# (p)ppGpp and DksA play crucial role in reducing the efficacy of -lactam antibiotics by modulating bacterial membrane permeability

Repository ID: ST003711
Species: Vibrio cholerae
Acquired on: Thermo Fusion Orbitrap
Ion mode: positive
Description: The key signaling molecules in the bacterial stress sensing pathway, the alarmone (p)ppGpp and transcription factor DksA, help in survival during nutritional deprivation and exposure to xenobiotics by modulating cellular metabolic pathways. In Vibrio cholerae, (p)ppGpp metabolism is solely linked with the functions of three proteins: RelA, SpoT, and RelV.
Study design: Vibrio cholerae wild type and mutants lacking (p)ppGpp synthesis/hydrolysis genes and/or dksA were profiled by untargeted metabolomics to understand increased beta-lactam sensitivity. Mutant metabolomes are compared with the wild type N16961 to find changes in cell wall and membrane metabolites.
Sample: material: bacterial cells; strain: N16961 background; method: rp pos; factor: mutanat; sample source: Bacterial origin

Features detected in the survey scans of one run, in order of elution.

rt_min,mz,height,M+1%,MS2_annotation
0.19,165.0910,3.9e4,-,
0.52,132.1497,6.9e5,7,Bis(3-aminopropyl)amine; C6H17N3 [M+H]+
0.54,72.0810,7.4e5,-,
0.54,89.1075,6.7e5,-,
0.54,84.9599,4.9e5,-,
0.54,119.0191,4.8e5,12,
0.54,102.9704,4.1e5,-,
0.54,105.0034,4.0e5,14,
0.54,86.9929,2.5e5,-,
0.54,148.9758,2.1e5,-,
0.54,116.9860,2.0e5,-,
0.54,101.0085,1.6e5,-,
0.54,132.9983,1.5e5,-,
0.54,133.0347,1.2e5,-,
0.54,130.9653,1.1e5,-,
0.54,147.0139,9.6e4,-,
0.54,285.1911,9.2e4,-,
0.54,134.9966,8.1e4,-,
0.54,301.1687,7.5e4,-,
0.54,151.0088,5.4e4,-,
0.54,162.9914,4.3e4,-,
0.57,147.1129,3.1e5,-,
0.57,130.0863,6.9e4,-,
0.60,239.1982,1.3e6,14,
0.60,158.9641,1.1e6,-,
0.60,297.2400,3.6e5,18,
0.60,467.1019,2.6e5,25,
0.60,283.2243,1.8e5,17,
0.60,155.0679,1.5e5,-,
0.60,393.0831,1.4e5,21,
0.60,136.0733,1.2e5,-,
0.60,309.2036,9.3e4,16,
0.60,161.0937,8.2e4,-,
0.60,255.1566,7.2e4,-,
0.60,302.2551,4.7e4,-,
0.60,169.0948,4.1e4,-,
0.60,175.1093,3.9e4,-,
0.60,301.1410,3.8e4,-,
0.63,174.1601,2.3e6,-,
0.63,216.9227,2.0e6,-,
0.63,255.1720,7.0e4,-,
0.63,141.0886,6.5e4,-,
0.63,313.2139,5.2e4,-,
0.63,483.0758,4.8e4,-,
0.63,144.0635,4.0e4,-,
0.66,80.9480,1.3e6,-,
0.66,82.9450,4.5e5,-,
0.66,157.1699,3.8e5,-,4-Amino-2;2;6;6-tetramethylpyridine; C9H20N2 [M+H]+
0.66,175.1189,1.2e5,-,
0.66,142.9481,1.2e5,-,
0.69,193.1183,4.1e5,-,C7H17N2O4+
0.69,188.1757,8.3e4,-,
0.72,148.0605,3.4e6,5,C5H9NO4 [M+H]+
0.72,130.0500,4.0e5,-,
0.72,399.1446,2.8e5,-,S-adenosyl-L-methionine; C15H22N6O5S [M+H]+
0.72,98.9843,2.4e5,-,
0.72,198.0849,9.7e4,-,
0.72,102.0551,8.1e4,-,
0.72,84.0445,6.7e4,-,
0.72,118.0864,6.0e4,-,
0.75,176.1030,2.4e5,-,Citrulline; C6H13N3O3 [M+H]+
0.78,608.0889,2.7e5,19,
0.78,117.1023,1.3e5,-,
0.78,630.0710,9.1e4,18,
0.78,391.1824,7.3e4,-,
0.78,100.0758,4.8e4,-,
0.81,116.0708,7.8e5,-,
0.81,315.5880,4.0e5,20,
0.81,630.1684,3.2e5,21,C19H34N7O13P2+
0.81,235.0925,3.1e5,-,
0.81,348.0704,2.1e5,-,
0.81,427.0952,1.5e5,-,
0.81,283.1054,1.4e5,-,
0.81,325.1129,1.2e5,-,
0.81,161.0922,9.5e4,-,
0.81,490.1767,7.0e4,-,
0.81,70.0653,4.4e4,-,
0.84,131.1180,2.0e6,-,C6H14N2O [M+H]+
0.84,560.0792,1.4e6,-,C15H24N5O14P2+
0.84,365.1056,8.5e5,13,
0.84,114.0915,4.4e5,-,C6H12NO+
0.84,428.0368,1.9e5,-,
0.84,360.1501,1.4e5,-,
0.84,247.1289,1.3e5,-,
0.84,582.0610,1.1e5,15,C15H23N5NaO14P2+
0.84,381.0794,8.7e4,-,
0.84,620.1002,7.4e4,-,
0.84,249.1081,7.3e4,-,
0.84,219.0976,5.6e4,-,
0.84,245.1132,4.6e4,-,
0.96,157.0108,6.5e4,-,
1.02,347.0251,5.2e4,-,
1.05,79.0214,1.6e6,3,
1.05,101.0033,3.3e5,3,
1.05,157.0352,8.7e4,-,C4H13O2S2+
1.05,277.1031,7.6e4,9,
1.05,219.0976,5.2e4,-,
1.05,245.1132,5.1e4,-,
1.08,231.6134,8.1e4,23,
1.08,462.2195,6.4e4,23,
1.11,247.1289,1.7e5,12,
1.14,118.0864,5.2e5,6,C5H12NO2+
1.14,189.1234,1.6e5,9,C8H16N2O3 [M+H]+
1.14,349.0544,1.5e5,-,
1.14,72.0809,1.2e5,-,
1.17,152.0569,1.0e6,6,
1.17,303.1061,1.4e5,-,C10H11N10O2+
1.17,325.0881,1.3e5,12,
1.17,136.0618,8.3e4,-,C5H6N5+
1.17,148.0969,4.4e4,-,
1.20,364.0654,6.1e5,12,
1.20,174.0387,1.5e5,7,
1.20,499.1199,5.5e4,-,
1.22,113.0347,1.3e5,-,
1.22,396.1127,7.8e4,-,
1.22,373.1057,4.7e4,15,
1.22,711.1285,4.3e4,23,
1.22,349.0676,3.9e4,-,
1.25,348.0706,2.2e6,11,C10H15N5O7P+
1.25,245.0632,1.7e5,10,
1.25,370.0524,8.7e4,-,
1.25,695.1335,6.8e4,23,C20H29N10O14P2+
1.25,231.0976,5.6e4,-,
1.28,249.1081,9.5e4,14,Glu-Thr; C9H16N2O6 [M+H]+
1.31,308.0912,4.0e5,10,
1.37,124.0394,3.1e6,6,C6H6NO2+
1.37,150.0584,3.2e5,6,Methionine; C5H11NO2S [M+H]+
1.37,139.0503,2.2e5,-,
1.37,133.0319,4.3e4,-,
1.43,171.0264,8.0e4,-,
1.43,131.0340,4.1e4,-,
1.43,386.0473,4.1e4,13,
1.46,102.9704,5.6e4,-,
1.52,123.0554,2.7e6,7,C6H7N2O+
1.58,165.0910,4.1e4,-,
1.61,245.0632,1.3e5,9,
1.61,215.0162,9.3e4,8,
1.64,216.1707,2.9e5,11,C10H22N3O2+
1.67,81.0700,1.6e5,-,
1.70,273.0843,7.4e4,-,
1.73,137.0460,7.5e5,7,
1.73,159.0278,1.8e5,5,
1.73,295.0663,1.8e5,12,
1.76,180.0880,4.3e4,-,
1.76,165.0910,3.9e4,-,
1.82,130.0500,8.0e4,-,
1.82,462.1467,4.4e4,-,
1.85,445.1203,8.3e5,-,
1.87,165.0910,3.9e4,-,
1.90,373.0982,1.7e5,-,
1.90,447.1166,1.7e5,-,
1.90,297.0825,1.0e5,9,
1.90,245.1132,5.3e4,-,
1.93,153.1275,4.3e5,-,
1.93,117.0911,4.6e4,-,
1.96,158.1540,1.9e5,10,
1.96,121.0860,4.2e4,-,
1.99,332.0755,1.3e5,13,
2.02,248.0319,2.5e5,8,Pyridoxal 5'-phosphate; C8H10NO6P [M+H]+
2.11,117.0911,4.0e4,-,
2.14,202.1802,1.2e5,-,4-Hydroxy-1-(2-hydroxyethyl)-2;2;6;6-tetramethylpiperidine; C11H23NO2 [M+H]+
2.14,217.1183,5.5e4,11,C9H17N2O4+
2.17,279.0292,4.8e4,-,
2.20,101.0235,2.0e5,5,
2.20,275.0075,1.8e5,9,
2.20,393.0342,1.3e5,14,
2.20,141.0159,1.1e5,-,
2.20,290.9798,6.2e4,-,
2.20,259.0299,5.4e4,11,
2.20,115.0391,4.7e4,-,
2.20,162.9978,4.6e4,-,
2.20,311.0554,3.8e4,-,
2.26,171.1492,3.9e4,-,C9H19N2O+
2.35,102.9704,7.5e4,-,
2.38,121.0860,4.6e4,-,
2.44,371.1015,1.1e6,-,
2.44,372.1001,2.4e5,-,
2.44,355.0700,4.0e4,-,
2.44,165.0910,3.8e4,16,
2.49,127.1118,4.4e4,-,C8H15O+
2.55,182.0813,3.8e5,10,Tyrosine; C9H11NO3 [M+H]+
2.55,165.0547,3.9e4,11,
2.64,132.1021,5.9e5,7,
2.64,86.0966,1.2e5,-,
2.70,165.0910,4.0e4,-,C10H13O2+
2.73,223.0637,1.9e5,8,
2.73,372.1058,3.9e4,-,
2.76,221.1537,4.7e5,-,C14H21O2+
2.79,148.9758,4.0e4,-,
2.82,165.0910,4.0e4,-,
2.91,132.1021,1.1e6,8,C6H14NO2+
2.91,86.0966,2.2e5,5,
3.00,259.0925,8.1e4,12,C10H15N2O6+
3.11,307.0834,4.6e5,22,
3.11,613.1594,1.1e5,26,
3.26,127.1118,4.2e4,-,C8H15O+
3.29,446.1191,2.4e5,-,
3.29,165.0910,4.2e4,-,
3.32,85.1013,5.8e4,-,
3.35,234.2428,4.3e4,-,C13H32NO2+
